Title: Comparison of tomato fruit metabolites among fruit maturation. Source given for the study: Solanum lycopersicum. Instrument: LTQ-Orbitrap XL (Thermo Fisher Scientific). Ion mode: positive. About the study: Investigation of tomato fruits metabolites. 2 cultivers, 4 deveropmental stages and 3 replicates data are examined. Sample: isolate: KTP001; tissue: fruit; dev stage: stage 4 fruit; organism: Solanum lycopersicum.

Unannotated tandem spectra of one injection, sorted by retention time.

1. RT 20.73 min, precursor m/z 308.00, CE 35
# m/z intensidad
201.92 0.110
207.98 0.035
243.96 0.452
244.91 0.080
265.82 0.326
279.85 0.853
290.00 0.082
307.97 1.000

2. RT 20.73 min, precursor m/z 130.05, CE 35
# m/z intensidad
83.81 0.265
129.82 1.000

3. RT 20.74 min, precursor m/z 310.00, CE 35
# m/z intensidad
203.82 0.081
208.05 0.037
208.95 0.038
243.91 0.149
245.89 0.284
267.79 0.346
281.86 0.860
292.02 0.077
309.89 1.000

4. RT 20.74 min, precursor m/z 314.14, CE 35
# m/z intensidad
144.89 0.046
176.89 1.000

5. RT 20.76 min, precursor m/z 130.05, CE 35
# m/z intensidad
83.80 0.270
129.81 1.000

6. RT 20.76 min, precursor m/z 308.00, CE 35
# m/z intensidad
178.98 0.034
201.87 0.123
207.99 0.033
208.97 0.045
243.92 0.433
244.93 0.066
265.80 0.380
279.89 0.803
290.02 0.050
291.06 0.036
307.96 1.000

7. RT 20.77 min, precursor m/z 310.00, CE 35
# m/z intensidad
113.79 0.035
203.91 0.073
244.00 0.138
245.82 0.336
246.99 0.043
267.86 0.392
281.92 0.860
292.03 0.079
309.87 1.000

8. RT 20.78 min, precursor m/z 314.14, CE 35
# m/z intensidad
176.88 1.000

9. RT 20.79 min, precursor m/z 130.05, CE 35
# m/z intensidad
83.77 0.270
129.86 1.000

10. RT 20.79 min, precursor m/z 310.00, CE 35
# m/z intensidad
201.87 0.043
203.89 0.080
207.99 0.049
243.85 0.146
245.30 0.043
245.96 0.296
246.97 0.052
267.84 0.358
281.99 0.922
292.01 0.100
309.89 1.000

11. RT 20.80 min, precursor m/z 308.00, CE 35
# m/z intensidad
201.91 0.125
208.93 0.035
243.91 0.466
245.00 0.061
265.79 0.353
279.83 0.839
290.05 0.091
307.92 1.000

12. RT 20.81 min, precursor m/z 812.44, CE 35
# m/z intensidad
572.43 0.064
590.33 0.047
632.25 0.048
737.61 0.079
752.34 1.000
